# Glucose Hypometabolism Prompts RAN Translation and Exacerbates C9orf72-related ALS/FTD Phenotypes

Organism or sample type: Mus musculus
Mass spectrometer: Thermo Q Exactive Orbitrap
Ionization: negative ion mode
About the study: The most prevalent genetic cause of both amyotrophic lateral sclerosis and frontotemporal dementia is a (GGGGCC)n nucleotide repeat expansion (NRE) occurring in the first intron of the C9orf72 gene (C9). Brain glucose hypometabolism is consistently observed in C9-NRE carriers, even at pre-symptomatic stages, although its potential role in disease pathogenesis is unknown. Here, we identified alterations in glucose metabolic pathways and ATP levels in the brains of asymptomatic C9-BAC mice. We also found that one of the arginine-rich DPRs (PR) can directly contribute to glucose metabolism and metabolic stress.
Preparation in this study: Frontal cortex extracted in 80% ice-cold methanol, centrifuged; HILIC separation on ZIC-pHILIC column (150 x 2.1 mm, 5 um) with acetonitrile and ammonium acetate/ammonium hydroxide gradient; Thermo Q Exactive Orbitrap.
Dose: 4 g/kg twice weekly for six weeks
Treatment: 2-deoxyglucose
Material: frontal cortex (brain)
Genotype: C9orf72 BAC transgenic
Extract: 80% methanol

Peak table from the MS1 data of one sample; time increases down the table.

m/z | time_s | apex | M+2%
369.067 | 603 | 6.4e4 | -
333.995 | 603 | 5.6e4 | -
238.007 | 603 | 4.6e4 | -
132.982 | 603 | 4.6e4 | -
295.102 | 603 | 4.2e4 | -
270.995 | 603 | 4.2e4 | -
119.030 | 603 | 3.5e4 | -
335.043 | 603 | 3.4e4 | -
175.044 | 603 | 3.1e4 | -
292.031 | 603 | 2.9e4 | -
109.029 | 603 | 2.7e4 | -
309.046 | 604 | 3.2e5 | -
99.006 | 604 | 2.1e5 | -
316.981 | 604 | 1.3e5 | -
309.994 | 604 | 1.1e5 | -
326.073 | 604 | 9.0e4 | -
310.992 | 604 | 6.6e4 | -
279.053 | 604 | 4.5e4 | -
202.083 | 604 | 3.8e4 | -
118.023 | 604 | 3.7e4 | -
315.984 | 604 | 3.4e4 | -
318.932 | 604 | 3.3e4 | -
386.972 | 606 | 2.6e5 | -
232.925 | 606 | 1.3e5 | -
182.997 | 606 | 1.1e5 | -
100.004 | 606 | 1.1e5 | -
174.954 | 606 | 7.6e4 | -
135.071 | 606 | 6.7e4 | -
166.054 | 606 | 5.7e4 | -
182.046 | 606 | 3.6e4 | -
310.902 | 606 | 3.5e4 | -
292.946 | 606 | 3.5e4 | -
174.077 | 606 | 3.0e4 | -
394.958 | 606 | 2.8e4 | -
234.047 | 606 | 2.7e4 | -
210.931 | 607 | 1.2e5 | -
154.947 | 607 | 8.8e4 | -
214.833 | 607 | 5.8e4 | -
243.062 | 607 | 5.1e4 | -
154.018 | 607 | 4.9e4 | -
218.030 | 607 | 4.1e4 | -
223.020 | 607 | 3.6e4 | -
209.934 | 607 | 2.9e4 | -
336.898 | 607 | 2.9e4 | -
212.075 | 607 | 2.7e4 | -
232.979 | 608 | 3.2e5 | -
108.012 | 608 | 2.4e5 | -
401.057 | 608 | 1.4e5 | -
174.992 | 608 | 1.4e5 | -
125.900 | 608 | 1.3e5 | -
173.957 | 608 | 1.1e5 | -
281.978 | 608 | 9.4e4 | -
365.036 | 608 | 8.3e4 | -
300.039 | 608 | 6.1e4 | -
167.013 | 608 | 4.1e4 | -
195.906 | 608 | 3.9e4 | -
440.946 | 608 | 3.4e4 | -
236.065 | 608 | 3.4e4 | -
234.976 | 608 | 2.7e4 | -
383.047 | 609 | 3.0e5 | -
208.934 | 609 | 2.6e5 | -
194.906 | 609 | 2.3e5 | -
419.008 | 609 | 1.3e5 | -
381.031 | 609 | 1.2e5 | -
364.985 | 609 | 1.1e5 | -
238.050 | 609 | 1.0e5 | -
390.981 | 609 | 9.3e4 | -
496.986 | 609 | 6.8e4 | -
442.962 | 609 | 6.7e4 | -
149.945 | 609 | 6.5e4 | -
382.996 | 609 | 5.8e4 | -
272.883 | 609 | 5.2e4 | -
160.061 | 609 | 4.4e4 | -
233.978 | 609 | 3.8e4 | -
250.986 | 609 | 3.1e4 | -
328.964 | 609 | 2.9e4 | -
158.127 | 609 | 2.9e4 | -
141.056 | 609 | 2.8e4 | -
437.070 | 611 | 2.1e5 | -
161.009 | 611 | 1.6e5 | -
191.067 | 611 | 1.4e5 | -
147.946 | 611 | 1.3e5 | -
216.088 | 611 | 3.7e4 | -
387.060 | 611 | 3.0e4 | -
215.056 | 611 | 2.9e4 | -
139.007 | 611 | 2.7e4 | -
228.000 | 612 | 1.6e5 | -
376.136 | 612 | 5.5e4 | -
320.092 | 612 | 5.4e4 | -
153.019 | 612 | 4.9e4 | -
157.006 | 612 | 4.9e4 | -
226.039 | 612 | 3.7e4 | -
179.014 | 612 | 3.5e4 | -
345.023 | 612 | 3.3e4 | -
189.077 | 612 | 2.9e4 | -
88.012 | 612 | 2.9e4 | -
126.056 | 612 | 2.8e4 | -
180.059 | 612 | 2.8e4 | -
170.997 | 613 | 2.4e5 | -
375.950 | 613 | 1.7e5 | -
298.972 | 613 | 1.6e5 | -
299.969 | 613 | 1.6e5 | -
79.957 | 613 | 8.1e4 | -
184.061 | 613 | 7.0e4 | -
218.078 | 613 | 5.8e4 | -
140.072 | 613 | 5.2e4 | -
202.072 | 613 | 5.0e4 | -
370.058 | 613 | 4.5e4 | -
306.076 | 613 | 4.0e4 | -
99.020 | 613 | 3.9e4 | -
341.109 | 613 | 3.6e4 | -
100.040 | 613 | 3.3e4 | -
191.056 | 614 | 2.1e5 | -
149.045 | 614 | 2.0e5 | -
466.123 | 614 | 1.5e5 | -
365.135 | 614 | 1.4e5 | -
152.996 | 614 | 1.1e5 | -
245.114 | 614 | 1.0e5 | -
279.077 | 614 | 9.3e4 | -
401.946 | 614 | 6.7e4 | -
289.983 | 614 | 6.2e4 | -
87.020 | 614 | 5.6e4 | -
212.835 | 614 | 5.1e4 | -
131.071 | 614 | 4.7e4 | -
124.196 | 614 | 4.5e4 | -
490.150 | 614 | 3.9e4 | -
88.988 | 614 | 3.8e4 | -
227.201 | 614 | 3.3e4 | -
135.050 | 614 | 3.1e4 | -
94.980 | 615 | 4.2e5 | -
96.970 | 615 | 2.5e5 | -
145.107 | 615 | 2.0e5 | -
125.900 | 615 | 1.8e5 | -
159.066 | 615 | 1.2e5 | -
372.970 | 615 | 1.1e5 | -
141.030 | 615 | 6.8e4 | -
203.997 | 615 | 6.2e4 | -
170.046 | 615 | 4.9e4 | -
275.088 | 615 | 4.0e4 | -
99.045 | 615 | 3.7e4 | -
114.936 | 617 | 3.2e5 | -
211.001 | 617 | 2.1e5 | -
156.001 | 617 | 1.9e5 | -
156.066 | 617 | 1.0e5 | -
174.088 | 617 | 9.1e4 | -
360.087 | 617 | 7.4e4 | -
646.048 | 617 | 7.2e4 | -
188.056 | 617 | 4.6e4 | -
163.040 | 617 | 4.6e4 | -
171.020 | 617 | 3.7e4 | -
294.993 | 618 | 3.2e5 | -
145.052 | 618 | 2.1e5 | -
127.006 | 618 | 2.1e5 | -
103.004 | 618 | 1.2e5 | -
336.105 | 618 | 8.9e4 | -
303.051 | 618 | 7.3e4 | -
396.018 | 618 | 5.1e4 | -
292.058 | 619 | 4.0e5 | -
125.035 | 619 | 3.1e5 | -
102.054 | 619 | 2.7e5 | -
135.971 | 619 | 2.2e5 | -
163.025 | 619 | 1.7e5 | -
313.113 | 619 | 1.3e5 | -
127.897 | 619 | 1.2e5 | -
307.067 | 619 | 1.2e5 | -
335.095 | 619 | 8.8e4 | -
257.078 | 619 | 8.2e4 | -
293.997 | 619 | 8.2e4 | -
286.978 | 619 | 7.3e4 | -
102.028 | 619 | 4.8e4 | -
156.998 | 620 | 1.3e5 | -
101.072 | 620 | 1.3e5 | -
299.027 | 620 | 1.3e5 | -
181.038 | 620 | 1.1e5 | -
811.587 | 620 | 1.0e5 | -
144.823 | 620 | 9.3e4 | -
165.067 | 620 | 8.4e4 | -
118.918 | 620 | 7.8e4 | -
433.038 | 620 | 3.4e4 | -
97.041 | 620 | 2.9e4 | -
109.041 | 621 | 4.2e5 | -
250.020 | 621 | 2.7e5 | -
255.233 | 621 | 2.0e5 | -
205.072 | 621 | 2.0e5 | -
102.060 | 621 | 1.8e5 | -
249.127 | 621 | 8.1e4 | -
937.601 | 621 | 7.6e4 | -
122.025 | 622 | 2.5e5 | -
136.991 | 622 | 1.4e5 | -
999.110 | 622 | 1.3e5 | -
143.071 | 622 | 1.1e5 | -
106.981 | 622 | 9.8e4 | -
125.966 | 622 | 6.8e4 | -
84.045 | 624 | 3.8e5 | -
273.000 | 624 | 8.9e4 | -
145.302 | 624 | 8.4e4 | -
253.013 | 624 | 4.4e4 | -
376.032 | 624 | 3.9e4 | -
81.953 | 624 | 2.7e4 | -
124.016 | 625 | 3.0e5 | -
123.818 | 625 | 2.5e5 | -
123.020 | 625 | 2.1e5 | -
116.934 | 625 | 1.7e5 | -
521.033 | 625 | 1.6e5 | -
162.020 | 625 | 1.1e5 | -
128.007 | 625 | 1.0e5 | -
103.053 | 625 | 9.5e4 | -
499.032 | 625 | 5.1e4 | -
127.000 | 625 | 5.0e4 | -
206.010 | 626 | 3.9e5 | -
300.019 | 626 | 8.0e4 | -
129.039 | 627 | 3.4e5 | -
156.030 | 627 | 1.2e5 | -
254.034 | 627 | 1.2e5 | -
281.996 | 627 | 9.4e4 | -
288.120 | 627 | 5.2e4 | -
171.077 | 627 | 4.7e4 | -
411.983 | 627 | 4.6e4 | -
415.102 | 628 | 3.2e5 | -
290.088 | 628 | 1.2e5 | -
140.035 | 628 | 1.0e5 | -
334.045 | 628 | 8.7e4 | -
170.046 | 628 | 8.5e4 | -
346.056 | 628 | 5.1e4 | -
346.990 | 628 | 4.9e4 | -
100.040 | 628 | 4.4e4 | -
266.070 | 629 | 1.1e5 | -
771.063 | 629 | 7.7e4 | -
393.115 | 629 | 6.9e4 | -
164.035 | 629 | 6.8e4 | -
124.156 | 629 | 6.3e4 | -
221.984 | 629 | 6.1e4 | -
125.047 | 629 | 6.0e4 | -
558.128 | 629 | 5.8e4 | -
151.026 | 629 | 4.5e4 | -
202.036 | 629 | 4.5e4 | -
119.025 | 629 | 3.7e4 | -
102.061 | 629 | 3.0e4 | -
115.003 | 631 | 3.0e5 | -
403.555 | 631 | 2.1e5 | -
166.975 | 631 | 1.4e5 | -
305.081 | 631 | 8.1e4 | -
318.039 | 631 | 6.6e4 | -
220.082 | 631 | 3.8e4 | -
311.038 | 631 | 3.4e4 | -
412.072 | 631 | 3.0e4 | -
199.001 | 632 | 3.8e5 | -
122.025 | 632 | 2.4e5 | -
324.016 | 632 | 1.2e5 | -
166.029 | 632 | 8.4e4 | -
214.833 | 632 | 7.0e4 | -
179.035 | 632 | 6.7e4 | -
212.835 | 632 | 6.5e4 | -
164.000 | 632 | 6.2e4 | -
216.830 | 632 | 4.5e4 | -
122.976 | 632 | 3.7e4 | -
215.056 | 632 | 3.3e4 | -
248.060 | 632 | 3.1e4 | -
314.019 | 633 | 2.1e5 | -
372.970 | 633 | 1.3e5 | -
187.061 | 633 | 1.1e5 | -
168.043 | 633 | 7.0e4 | -
500.126 | 633 | 6.6e4 | -
124.198 | 633 | 5.3e4 | -
371.974 | 633 | 4.4e4 | -
808.118 | 633 | 4.4e4 | -
207.030 | 633 | 4.3e4 | -
127.998 | 633 | 4.3e4 | -
490.050 | 633 | 3.8e4 | -
150.056 | 633 | 3.6e4 | -
388.085 | 633 | 3.6e4 | -
138.056 | 633 | 3.4e4 | -
277.086 | 634 | 3.4e5 | -
263.071 | 634 | 2.1e5 | -
572.080 | 634 | 1.7e5 | -
173.082 | 634 | 1.6e5 | -
315.050 | 634 | 1.6e5 | -
263.041 | 634 | 4.7e4 | -
245.114 | 634 | 4.3e4 | -
401.946 | 634 | 4.2e4 | -
203.056 | 634 | 3.6e4 | -
212.075 | 634 | 3.6e4 | -
295.103 | 634 | 2.8e4 | -
346.092 | 635 | 1.8e5 | -
125.900 | 635 | 1.6e5 | -
264.109 | 635 | 1.3e5 | -
364.092 | 635 | 1.2e5 | -
116.047 | 635 | 9.1e4 | -
133.014 | 635 | 8.6e4 | -
302.135 | 635 | 4.3e4 | -
418.000 | 635 | 4.2e4 | -
130.039 | 635 | 3.9e4 | -
377.946 | 635 | 3.6e4 | -
150.020 | 635 | 3.3e4 | -
229.071 | 635 | 3.3e4 | -
228.088 | 635 | 2.8e4 | -
182.046 | 635 | 2.7e4 | -
299.969 | 637 | 2.0e5 | -
375.950 | 637 | 1.9e5 | -
298.972 | 637 | 1.8e5 | -
255.019 | 637 | 1.4e5 | -
466.123 | 637 | 7.1e4 | -
173.957 | 637 | 6.8e4 | -
119.038 | 637 | 5.8e4 | -
169.098 | 637 | 5.7e4 | -
132.982 | 637 | 5.0e4 | -
787.116 | 637 | 4.1e4 | -
279.076 | 637 | 4.1e4 | -
119.976 | 637 | 3.8e4 | -
610.166 | 637 | 3.5e4 | -
157.062 | 637 | 3.5e4 | -
185.118 | 637 | 3.0e4 | -
113.036 | 638 | 3.7e5 | -
305.063 | 638 | 1.9e5 | -
235.953 | 638 | 1.9e5 | -
321.082 | 638 | 1.4e5 | -
305.011 | 638 | 1.3e5 | -
253.031 | 638 | 8.9e4 | -
135.045 | 638 | 8.7e4 | -
143.046 | 638 | 7.1e4 | -
174.954 | 638 | 5.9e4 | -
120.012 | 638 | 5.2e4 | -
157.006 | 638 | 4.8e4 | -
323.098 | 638 | 4.5e4 | -
266.052 | 638 | 4.5e4 | -
175.061 | 638 | 4.3e4 | -
213.049 | 638 | 4.3e4 | -
87.045 | 638 | 3.4e4 | -
115.051 | 638 | 2.9e4 | -
159.041 | 638 | 2.8e4 | -
662.102 | 639 | 3.4e5 | -
304.071 | 639 | 3.0e5 | -
323.073 | 639 | 2.9e5 | -
270.102 | 639 | 2.0e5 | -
319.027 | 639 | 1.7e5 | -
110.976 | 639 | 1.4e5 | -
194.906 | 639 | 1.2e5 | -
256.050 | 639 | 1.1e5 | -
248.041 | 639 | 8.6e4 | -
95.025 | 639 | 7.3e4 | -
417.126 | 639 | 6.9e4 | -
89.027 | 639 | 5.8e4 | -
360.011 | 639 | 5.6e4 | -
464.107 | 639 | 5.5e4 | -
303.003 | 639 | 5.1e4 | -
80.965 | 639 | 4.1e4 | -
247.990 | 639 | 3.9e4 | -
119.039 | 639 | 3.7e4 | -
378.097 | 639 | 3.6e4 | -
201.077 | 639 | 3.6e4 | -
265.020 | 639 | 3.6e4 | -
103.957 | 639 | 3.5e4 | -
353.073 | 640 | 2.4e5 | -
361.007 | 640 | 2.3e5 | -
283.030 | 640 | 2.0e5 | -
232.979 | 640 | 1.5e5 | -
365.036 | 640 | 1.1e5 | -
140.072 | 640 | 1.1e5 | -
353.021 | 640 | 1.0e5 | -
540.054 | 640 | 7.9e4 | -
242.052 | 640 | 6.4e4 | -
359.119 | 640 | 6.3e4 | -
347.025 | 640 | 6.0e4 | -
282.033 | 640 | 5.4e4 | -
256.020 | 640 | 5.0e4 | -
397.994 | 640 | 4.9e4 | -
384.050 | 640 | 4.8e4 | -
186.040 | 640 | 4.3e4 | -
166.054 | 640 | 4.2e4 | -
226.096 | 640 | 3.6e4 | -
370.099 | 640 | 3.6e4 | -
171.020 | 640 | 3.5e4 | -
278.090 | 640 | 3.5e4 | -
109.029 | 640 | 3.4e4 | -
321.046 | 640 | 3.3e4 | -
116.929 | 640 | 3.3e4 | -
191.039 | 640 | 3.2e4 | -
161.035 | 640 | 3.2e4 | -
128.040 | 640 | 3.2e4 | -
320.062 | 640 | 3.0e4 | -
339.063 | 641 | 4.1e5 | -
231.098 | 641 | 2.1e5 | -
99.006 | 641 | 2.0e5 | -
161.045 | 641 | 1.9e5 | -
401.057 | 641 | 1.7e5 | -
388.065 | 641 | 1.3e5 | -
174.992 | 641 | 1.2e5 | -
184.061 | 641 | 1.1e5 | -
379.069 | 641 | 9.1e4 | -
154.947 | 641 | 6.1e4 | -
144.006 | 641 | 5.8e4 | -
367.105 | 641 | 5.1e4 | -
214.130 | 641 | 4.9e4 | -
161.057 | 641 | 4.1e4 | -
223.798 | 641 | 3.8e4 | -
185.045 | 641 | 3.0e4 | -
99.045 | 641 | 2.9e4 | -
554.119 | 641 | 2.7e4 | -
388.014 | 643 | 4.2e5 | -
440.155 | 643 | 2.8e5 | -
